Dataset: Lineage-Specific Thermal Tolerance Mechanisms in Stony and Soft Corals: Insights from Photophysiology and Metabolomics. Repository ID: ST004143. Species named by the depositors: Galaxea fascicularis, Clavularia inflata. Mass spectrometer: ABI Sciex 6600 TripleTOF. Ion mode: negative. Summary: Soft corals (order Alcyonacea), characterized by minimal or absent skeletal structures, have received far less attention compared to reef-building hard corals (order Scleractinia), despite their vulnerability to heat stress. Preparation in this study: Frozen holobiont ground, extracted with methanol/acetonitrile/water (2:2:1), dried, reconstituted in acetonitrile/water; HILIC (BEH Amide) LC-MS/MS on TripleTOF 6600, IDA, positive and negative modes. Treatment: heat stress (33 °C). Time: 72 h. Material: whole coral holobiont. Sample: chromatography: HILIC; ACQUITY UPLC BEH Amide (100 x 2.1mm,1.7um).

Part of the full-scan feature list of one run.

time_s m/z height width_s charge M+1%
93 180.005 6.7e5 19 - -
93 140.035 6.6e5 21 - -
93 795.611 6.3e5 17 - -
93 139.015 5.9e5 7 - -
93 331.106 5.2e5 9 - -
93 967.511 4.9e5 5 - -
93 349.202 6.7e6 14 1 24
93 951.572 2.8e6 15 1 53
93 181.052 1.2e6 92 - -
93 488.315 1.0e6 16 - -
93 283.155 8.5e5 4 - -
93 185.083 7.8e5 25 - -
93 784.622 6.7e5 16 - -
93 563.380 6.5e5 4 - -
93 287.202 5.6e5 11 - -
94 183.103 1.6e6 10 - -
94 856.639 1.1e6 29 - -
94 735.534 8.2e5 29 - -
94 257.078 7.2e5 3 - -
94 308.195 6.4e5 11 - -
94 146.036 5.8e5 15 - -
95 893.639 1.3e6 16 - -
95 769.603 5.0e5 9 - -
95 837.613 6.5e6 31 1 54
95 359.223 3.3e6 8 1 30
95 85.008 7.0e5 11 - -
95 277.145 7.0e5 11 - -
95 379.286 6.7e5 3 - -
95 864.622 6.6e5 15 - -
95 136.023 5.3e5 8 - -
96 341.085 1.9e6 21 - -
96 74.025 7.0e5 28 - -
96 527.299 6.0e5 4 - -
96 230.997 5.9e5 5 - -
97 840.613 2.9e6 28 - -
97 491.322 2.2e6 7 - -
97 830.581 1.4e6 31 1 48
97 767.580 1.4e6 28 - -
97 852.614 7.6e5 15 - -
97 835.599 7.1e5 5 - -
97 209.118 6.9e5 11 - -
97 1071.562 6.2e5 18 - -
97 513.306 6.0e5 6 - -
97 321.083 5.5e5 9 - -
97 177.006 5.4e5 14 - -
97 586.432 1.2e6 7 - -
97 83.014 1.2e6 68 - -
97 610.324 8.7e5 12 - -
97 992.521 7.7e5 20 - -
97 778.576 7.4e5 32 - -
97 965.501 7.1e5 7 - -
97 836.598 6.6e5 5 - -
97 802.553 4.9e5 7 - -
98 554.297 4.5e6 9 1 30
98 810.585 1.8e6 22 - -
98 608.308 1.7e6 9 - -
98 547.272 1.4e6 6 - -
98 228.074 1.1e6 7 - -
98 574.288 8.3e5 13 - -
98 111.009 7.9e5 36 - -
98 754.569 6.7e5 9 - -
98 990.507 6.3e5 13 - -
98 79.018 5.6e5 18 - -
98 126.020 5.0e5 4 - -
98 862.590 4.8e5 3 - -
98 460.284 6.4e6 13 1 33
98 903.552 2.3e6 17 1 53
98 824.600 1.1e6 30 - -
98 445.260 8.5e5 7 - -
98 407.208 5.6e5 5 - -
98 206.021 5.1e5 7 - -
99 935.577 5.4e6 18 1 58
99 635.413 4.5e6 8 1 30
99 766.577 2.6e6 28 - -
99 671.449 2.0e6 6 1 37
99 474.299 7.7e5 19 - -
99 865.613 6.9e5 11 - -
99 446.267 5.5e5 9 - -
99 184.026 4.9e5 7 - -
99 188.010 4.7e5 7 - -
100 86.001 9.9e5 83 - -
100 215.165 8.7e5 13 - -
100 839.620 8.6e5 34 - -
100 177.989 8.0e5 16 - -
100 657.434 7.2e5 6 - -
100 673.464 7.0e5 10 - -
100 156.031 6.2e5 19 - -
100 147.068 5.6e5 7 - -
100 148.999 5.3e5 9 - -
100 707.503 5.1e5 6 - -
100 266.034 2.1e6 19 - -
100 621.398 2.0e6 7 1 36
100 155.036 1.4e6 65 - -
100 829.571 1.2e6 23 - -
100 175.026 6.6e5 11 - -
100 324.921 6.3e5 13 - -
101 643.418 3.6e6 7 1 42
101 594.378 1.3e6 7 1 48
101 152.986 8.3e5 11 - -
101 322.923 6.3e5 15 - -
